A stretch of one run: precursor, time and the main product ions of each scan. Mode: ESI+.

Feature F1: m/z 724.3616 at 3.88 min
86.0953		2676
120.0786		1853
132.0997		2189
169.1317		7295
173.1260		1394
187.1423		2109
197.1262		5620
198.0866		1476
215.1368		3469
216.0956		1881
217.1321		1902
219.1472		1366
233.1471		10000
234.1538		1340
245.1270		1523
285.1169		2225
302.1652		1228
326.1676		8721
327.1678		2571
328.1632		1837
346.1744		1583
391.6859		1471
457.2013		1980
475.2158		2800
534.2401		1231
542.7428		3386
543.2439		2070
544.2415		1301
551.7486		2363
552.2471		1307
562.2480		1321
570.2876		2568
658.8138		1282
659.3129		1251
671.3324		1713
690.3026		1583

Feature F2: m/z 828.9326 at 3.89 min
136.0743		4456
155.0803		492
181.0951		1733
183.1471		548
199.1060		962
211.1413		470
227.0999		2698
240.1686		522
243.1302		711
261.1213		594
261.1410		598
264.1322		437
268.1625		755
275.1002		729
283.1410		2200
284.1434		609
292.1255		1862
311.1353		2576
312.1392		428
339.2332		430
340.1828		425
349.1472		893
351.1977		506
358.1937		10000
359.1960		1578
367.2303		479
390.1607		470
474.1968		457
489.2601		409
521.2548		2472
522.2580		629
683.3723		419
683.8732		514
772.3896		1432
773.3967		837
828.9320		1770

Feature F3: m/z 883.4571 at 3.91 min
120.0819		464
136.0735		891
147.0761		1367
173.1272		1858
201.1214		6875
202.1244		823
217.1294		1047
229.1519		800
235.1408		600
244.1266		10000
245.1264		2374
263.1348		436
300.1891		6602
301.1925		1187
350.1688		476
390.1763		432
408.1850		520
435.2568		836
462.2640		1699
463.2526		1659
480.2729		640
502.2669		687
530.7731		572
587.8041		424
616.3140		687
652.3353		1854
652.8328		1139
653.3429		1027
695.3452		432
703.3414		591
733.8661		684
734.3704		735
734.8575		468
816.4279		743
880.3640		452
883.4620		1578

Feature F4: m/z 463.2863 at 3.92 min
86.0960		1846
120.0794		10000
121.0831		1036
132.1000		382
191.1158		9116
192.1184		1523
199.1777		241
219.1103		4612
220.1125		665
233.1622		1123
234.1648		224
245.1835		2034
246.1869		452
261.1562		402
332.1929		350

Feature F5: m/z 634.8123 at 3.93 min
70.0653		685
86.0960		497
120.0787		453
136.0736		614
228.1317		782
229.0912		388
233.1262		926
243.1054		653
246.1151		327
261.1215		519
279.1305		10000
280.1323		1737
325.1496		289
340.1240		498
342.1753		727
357.1473		1057
359.2009		611
360.1978		268
390.1707		659
442.1885		394
470.2288		873
487.1877		275
502.2520		323
504.2142		803
520.2614		411
536.2284		5068
537.2329		1510
538.2336		571
554.2387		450
555.2447		366
583.2499		394
589.2980		264
600.2729		425
612.3771		264
617.2990		972
618.2979		283

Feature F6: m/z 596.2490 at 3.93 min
126.0206		1521
136.0743		345
145.1004		228
147.1143		209
159.1158		357
185.1313		232
199.1445		494
208.0616		1120
209.1293		605
211.1451		245
213.1613		595
225.1609		261
227.1398		1312
227.1756		454
229.1541		208
241.1909		332
295.2007		234
295.2371		257
319.2387		1465
320.2421		543
337.2486		5205
338.2515		1508
339.2572		205
352.1522		269
354.1681		205
462.2618		10000
463.2655		3323
464.2632		787
480.2721		704
481.2766		271

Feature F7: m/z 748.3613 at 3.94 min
86.0953		1107
104.0512		1144
120.0804		978
146.0578		732
159.0899		1306
183.1471		7773
184.1518		809
185.0904		1445
188.0674		3943
189.0715		870
203.0638		1113
203.0979		1384
205.0955		2686
211.1414		6040
212.1014		2112
212.1431		1054
227.0992		901
229.0998		736
235.1053		1490
314.1175		732
316.1304		1268
318.1768		2847
337.2485		2164
342.1808		1406
358.1937		4575
359.1964		1309
382.1696		1910
415.2296		10000
416.2321		2871
431.1911		1131
462.2615		5640
463.2654		1665
480.2713		1152
521.2565		805
546.2626		1394
748.3632		852

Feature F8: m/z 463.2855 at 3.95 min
86.0955		2041
120.0791		10000
121.0824		913
132.0994		293
191.1152		7197
192.1183		1116
219.1098		2688
220.1121		351
233.1612		854
234.1653		224
245.1828		1318
246.1855		259
261.1561		260
332.1927		201

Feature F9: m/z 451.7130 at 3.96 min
70.0644		807
84.0445		208
86.0954		1343
102.0529		321
119.0475		237
120.0790		5283
121.0821		884
132.1000		1454
136.0734		10000
137.0767		1100
169.0949		640
197.1233		771
199.1052		1614
207.1090		6860
208.1145		605
227.0982		1271
233.1228		341
235.1041		3499
236.1070		792
243.1308		1038
261.1221		475
283.1409		1748
284.1460		336
299.1400		224
311.1350		992
332.1574		324
333.1568		208
340.1879		278
358.1924		777
359.1994		213
382.1706		890
383.1727		378

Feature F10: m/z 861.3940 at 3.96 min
70.0650		501
120.0795		555
136.0735		2383
157.0943		1147
166.0846		583
167.0803		315
183.1459		466
185.0895		2581
186.0911		292
211.1407		387
253.1147		1787
254.1170		306
268.1603		505
287.1318		312
299.1349		4272
300.1386		909
327.1298		5269
328.1327		1066
332.1563		493
350.1663		10000
351.1708		2369
352.1713		419
369.2082		646
380.1405		277
386.2336		341
421.2025		925
426.1973		1398
427.1992		412
479.2554		330
497.2647		760
498.2656		315
579.2313		289
636.3311		285
660.3226		546
737.2985		279
761.3710		361

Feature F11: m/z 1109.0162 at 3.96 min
86.0958		496
183.1466		1598
184.1050		623
205.0945		471
211.1412		2421
212.0999		4150
213.1032		401
309.1516		740
316.1456		1110
318.1767		805
394.2393		457
413.1976		719
415.2285		10000
416.2325		2251
417.2321		342
422.2345		1329
527.2386		1034
528.2411		333
546.2670		965
624.2900		620
737.3722		818
845.3985		1091
845.9011		915
846.3994		410
848.9030		427
942.4350		343
950.9455		4155
951.4474		3604
951.9482		2114
952.4500		1099
952.9472		331
1006.4742		568
1006.9737		385
1007.4817		613
1007.9850		387
1109.0161		6626

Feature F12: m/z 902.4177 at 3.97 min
120.0790		1251
136.0735		667
199.1048		774
207.1097		1128
227.0995		2336
228.1030		321
235.1043		4065
236.1076		553
243.1309		718
261.1390		430
283.1399		826
311.1339		383
337.1495		419
340.1805		354
358.1923		10000
359.1960		2064
360.1990		247
382.1708		4978
383.1728		1132
390.1624		204
462.2611		209
517.2396		573
521.2535		1685
522.2552		461
545.2309		740
546.2360		326
640.3608		225
668.3179		286
902.4165		797

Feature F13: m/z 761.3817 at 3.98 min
120.0789		5103
159.1103		3423
187.1043		2153
212.1358		2295
226.1145		3367
231.1680		2081
244.1246		2720
269.1030		5234
278.1458		3123
295.1353		4060
296.1564		2365
323.1671		5835
363.1738		2866
380.1667		5083
380.6689		2225
392.1871		10000
393.1905		2198
395.2234		3157
397.1588		4165
410.1971		4656
485.2321		5547
485.7343		3052
526.2601		2366
533.7580		2961
623.8023		2074
632.8067		2590
640.3555		4905
641.3592		2019
673.3309		4609
682.3398		5039
682.8408		3274
683.3422		2141
747.8592		4609
748.3607		3779
748.8607		2118
759.3249		2830

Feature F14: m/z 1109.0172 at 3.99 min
86.0969		419
183.1472		2156
184.1060		569
188.0664		522
203.0638		405
205.0924		645
211.1408		2991
212.1000		4429
213.1027		478
309.1506		590
316.1434		781
318.1756		692
394.2376		506
413.1973		645
415.2285		10000
416.2310		2397
422.2318		1089
462.2570		602
480.2691		393
527.2382		1243
546.2670		881
547.2744		435
624.2877		515
737.3752		917
845.4011		1036
845.9000		811
846.3934		431
950.9411		3665
951.4453		3516
951.9428		1664
952.4460		749
1006.4702		656
1006.9761		524
1007.4729		516
1007.9830		717
1109.0153		4565

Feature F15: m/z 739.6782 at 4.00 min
70.0644		558
120.0788		465
129.1008		510
166.0831		714
167.0787		957
181.0944		612
185.0892		1312
188.0675		428
197.1254		400
209.0882		710
213.1204		429
217.1306		2861
218.1327		394
226.1518		2654
227.1565		345
233.0909		2505
245.1244		1436
261.0863		1169
263.1348		10000
264.1391		1471
326.1669		775
358.1374		468
374.1664		444
389.2111		727
392.1743		416
470.2703		422
489.2285		408
536.2271		415
585.3324		341
588.2900		598
610.8108		998
611.3138		529
633.3285		870
686.3768		390
714.3724		1602
715.3779		748

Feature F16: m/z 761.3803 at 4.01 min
120.0787		2676
147.0742		1680
159.1106		1877
187.1052		1267
212.1353		1210
217.1300		1268
226.1154		1488
231.1660		1383
244.1256		10000
245.1273		1824
269.1014		2656
278.1457		1422
295.1348		2266
296.1556		1538
323.1660		3477
337.2180		1621
363.1706		1230
380.1658		2981
392.1864		5547
393.1913		1364
395.2216		1556
397.1588		2048
410.1956		2622
485.2329		2803
485.7327		1689
491.2517		1249
526.2604		1337
533.7587		1449
640.3554		2227
673.3337		2240
682.3416		2690
682.8421		1541
747.8593		2008
748.3597		1852
748.8581		1351
759.3267		1439

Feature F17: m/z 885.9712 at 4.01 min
101.0699		3638
136.0732		8452
181.0928		1451
183.1456		2522
186.0844		2040
211.1384		1786
249.1555		10000
266.1113		1791
268.1605		2162
277.1479		3801
292.1259		2228
310.2090		1451
349.1451		1624
351.1976		3916
367.2299		1908
374.2355		2527
377.1404		2294
379.1936		2461
405.2076		4636
406.2100		1451
450.2669		1735
462.2256		3374
478.2630		2024
489.2588		2837
527.2171		1628
654.8556		2278
655.3589		1765
672.3570		1638
738.3854		1619
738.8929		1710
747.3986		3420
747.9000		2344
771.4294		1583
772.3870		9521
773.3892		4709
885.9737		7485

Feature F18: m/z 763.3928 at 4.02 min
120.0791		3931
159.1109		3330
187.1045		2642
212.1362		2595
226.1147		2544
231.1666		2522
244.1254		10000
245.1265		2373
269.1022		4395
295.1353		3699
296.1561		2090
323.1654		5615
363.1713		1755
380.1660		4634
392.1864		8721
393.1901		2125
395.2215		2195
397.1597		3523
410.1973		5054
485.2325		5024
485.7338		2440
526.2625		2350
533.7576		1971
623.8019		2084
632.8071		2251
633.3102		1896
640.3560		5210
673.3321		4211
673.8336		1776
682.3387		5146
682.8389		3262
683.3405		2230
747.8593		3743
748.3578		3403
748.8618		2002
759.3224		2162

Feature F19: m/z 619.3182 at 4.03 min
70.0641		484
120.0776		8335
121.0808		803
141.0985		999
169.0926		1355
199.1028		1136
204.1287		1508
217.1277		3523
218.1309		538
219.1433		10000
220.1461		1586
227.0967		4082
228.0994		551
245.1220		2153
247.1375		5571
248.1406		933
298.1667		535
316.1570		462
318.1725		895
326.1628		3430
327.1653		569
338.6787		651
351.1938		2549
352.1968		567
374.1612		859
445.2329		784
450.2594		1237
460.7349		1561
461.2373		977
471.2113		782
473.2264		1145
496.2529		1052
496.7548		709
539.9915		590
570.2778		510
579.2980		444

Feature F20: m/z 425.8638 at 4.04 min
84.0779		536
86.0951		759
93.0679		495
103.0524		1171
120.0780		10000
121.0797		991
129.0983		1192
130.0816		769
136.0729		3225
143.1167		573
169.0944		423
204.1271		593
211.1368		449
219.1450		934
228.0967		640
247.1424		671
260.1927		433
285.1159		568
287.1328		449
326.1375		2668
329.0694		408
335.1443		1837
341.1371		500
349.1574		619
351.1924		536
358.1520		975
391.1642		439
399.6659		3530
400.1729		1543
400.6704		1265
413.6674		1414
414.6749		542
415.6608		1115
423.1786		480
424.2698		403

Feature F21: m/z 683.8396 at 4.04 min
86.0947		865
120.0777		9736
121.0808		1130
129.0981		1970
141.0982		1324
169.0928		2186
186.1167		1376
187.1388		2893
199.1025		2109
217.1274		4202
219.1430		10000
220.1443		1721
227.0958		4844
228.0969		985
245.1232		2903
247.1371		7554
248.1379		1798
257.1444		1229
283.1348		1414
318.1699		1223
319.1747		785
326.1610		3147
333.1716		1364
372.2048		3220
373.2086		794
403.1984		1152
471.2112		982
473.2252		1121
480.2320		1703
481.2444		881
525.2574		1608
525.7559		1543
526.2559		890
560.7717		1879
561.2736		1567
658.3349		994

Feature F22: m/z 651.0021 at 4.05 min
70.0647		591
72.0794		383
120.0774		10000
121.0813		1052
129.0990		1245
141.0981		1858
169.0927		2039
186.1196		558
199.1028		1910
217.1275		3767
218.1313		534
219.1431		9824
220.1464		1659
227.0965		4302
228.0999		467
240.1269		654
243.1264		664
244.0873		743
245.1224		1578
247.1371		5444
248.1405		840
316.1573		660
318.1733		662
326.1624		2262
333.1833		404
374.1615		789
375.1729		499
445.2300		394
471.2111		464
473.2257		704
544.9463		595
545.2794		752
545.6133		389
602.3342		365
629.3069		520
629.8117		416

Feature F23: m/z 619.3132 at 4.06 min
70.0637		629
120.0766		8662
121.0798		937
141.0970		1140
147.1075		578
169.0914		1335
199.1009		1227
204.1270		1748
217.1258		3491
219.1417		10000
220.1448		1696
227.0948		4871
228.0980		585
245.1198		2098
247.1356		5400
248.1388		939
298.1662		599
316.1544		524
318.1704		706
326.1603		3694
327.1635		698
338.6759		569
351.1910		2451
352.1943		535
374.1590		1020
445.2287		712
450.2560		1199
460.7314		1224
461.2332		710
471.2068		683
473.2234		967
477.9728		690
496.2489		844
496.7514		570
539.9877		1666
557.9971		558

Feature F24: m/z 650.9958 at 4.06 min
70.0634		707
120.0767		10000
121.0799		887
129.0978		1237
141.0975		1332
169.0910		2001
186.1166		784
199.1007		1539
201.1166		737
217.1257		3403
218.1296		594
219.1417		8438
220.1451		1564
227.0945		3735
228.0980		443
230.1059		1083
240.1252		505
243.1233		613
244.0846		491
245.1204		1504
247.1352		3989
248.1377		821
300.1797		374
316.1528		455
318.1697		681
326.1603		1926
327.1619		389
374.1586		499
375.1698		483
445.2296		396
462.2167		427
471.2086		422
473.2241		499
544.9399		416
545.2752		506
629.3060		347

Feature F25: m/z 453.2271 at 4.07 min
70.0639		1503
86.0938		679
118.0849		576
120.0762		10000
121.0804		1827
129.0974		423
130.0451		1053
141.0939		1342
147.0707		846
169.0915		1921
171.1417		477
173.1253		558
183.1061		873
199.1007		2191
217.1263		3650
218.1310		823
219.1414		4099
220.1469		608
227.0947		1656
228.1000		459
229.1107		1049
245.1206		2246
246.1270		531
247.1354		3376
248.1361		423
251.1299		482
288.1627		540
300.1588		671
316.1513		1387
318.1691		986
321.1853		513
326.1608		887
342.1651		410
344.1708		1678
392.1841		544
415.2206		707

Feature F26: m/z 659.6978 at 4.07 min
84.0417		1638
86.0946		2355
101.0685		1689
120.0765		1870
129.0977		9233
130.0610		2964
132.0753		1583
132.0962		1055
159.0860		10000
160.0878		1804
169.0911		1298
173.1215		2250
183.1088		959
187.0811		1351
200.1333		4297
201.1168		2103
204.1026		1281
230.1036		1779
231.1619		2361
240.1281		1147
242.1404		1820
298.1091		3215
315.1343		2177
425.7335		1985
439.7312		6055
440.2330		2856
496.2737		2690
496.7715		1666
539.2947		2986
539.7930		2377
595.8344		3079
596.3356		2566
616.8372		1383
617.3448		1166
652.3752		2068
652.8741		1893

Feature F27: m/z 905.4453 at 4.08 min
70.0639		204
120.0767		718
169.0908		445
199.1010		368
217.1264		1329
219.1411		649
227.0950		1532
245.1193		1150
246.1228		227
247.1338		1002
288.1608		373
296.1508		289
316.1555		745
318.1704		884
326.1592		493
344.1700		10000
345.1735		1823
346.1757		216
349.1782		202
387.2231		202
415.2183		504
420.2118		316
471.2083		541
491.2318		1057
534.2877		718
535.2901		319
562.2844		1052
563.2848		427
588.2826		5000
589.2858		1516
590.2881		329
659.3177		1193
660.3231		655
788.3682		255
905.4446		2124

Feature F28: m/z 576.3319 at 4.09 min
70.0641		1426
86.0940		3120
120.0761		826
127.0817		963
155.0761		2737
183.1432		3687
184.1477		575
211.1378		2360
231.1632		4441
240.1496		867
254.1444		936
302.1400		615
313.6819		1203
317.1884		670
324.2182		625
327.6786		659
331.1834		1765
331.6808		896
342.1926		3848
342.6946		2074
356.1894		2047
356.6917		991
390.7169		6465
391.2198		2959
391.7205		598
404.7141		10000
405.2168		5415
405.7163		1731
410.2372		2173
411.2437		712
447.2574		2854
447.7583		1685
461.2553		1993
461.7532		1080
467.2567		1381
564.3055		1023

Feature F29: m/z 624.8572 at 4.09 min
169.1281		384
393.9592		288
475.9775		257
477.9735		406
539.9886		1033
557.9964		345
622.0090		10000
623.0125		1641

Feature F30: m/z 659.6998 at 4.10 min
86.0942		2024
101.0675		2454
129.0981		5669
130.0620		1310
136.0710		10000
159.0869		4858
173.1230		1403
183.1429		2061
200.1336		1906
201.1187		1265
211.1372		1801
230.1086		1313
231.1636		2649
235.1376		2485
242.1416		1371
263.1313		1792
264.1282		1115
298.1097		1598
313.2157		1521
315.1348		2676
329.7068		2101
330.2148		1034
339.1924		4875
340.1953		1362
343.7036		2988
344.2053		1188
439.7314		1119
458.2634		1387
464.2678		1877
464.7682		1322
476.2723		4448
502.2497		1788
504.2678		1135
561.3584		1237
589.3511		4319
590.3575		1691

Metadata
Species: Mus musculus
MS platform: impact
Sample: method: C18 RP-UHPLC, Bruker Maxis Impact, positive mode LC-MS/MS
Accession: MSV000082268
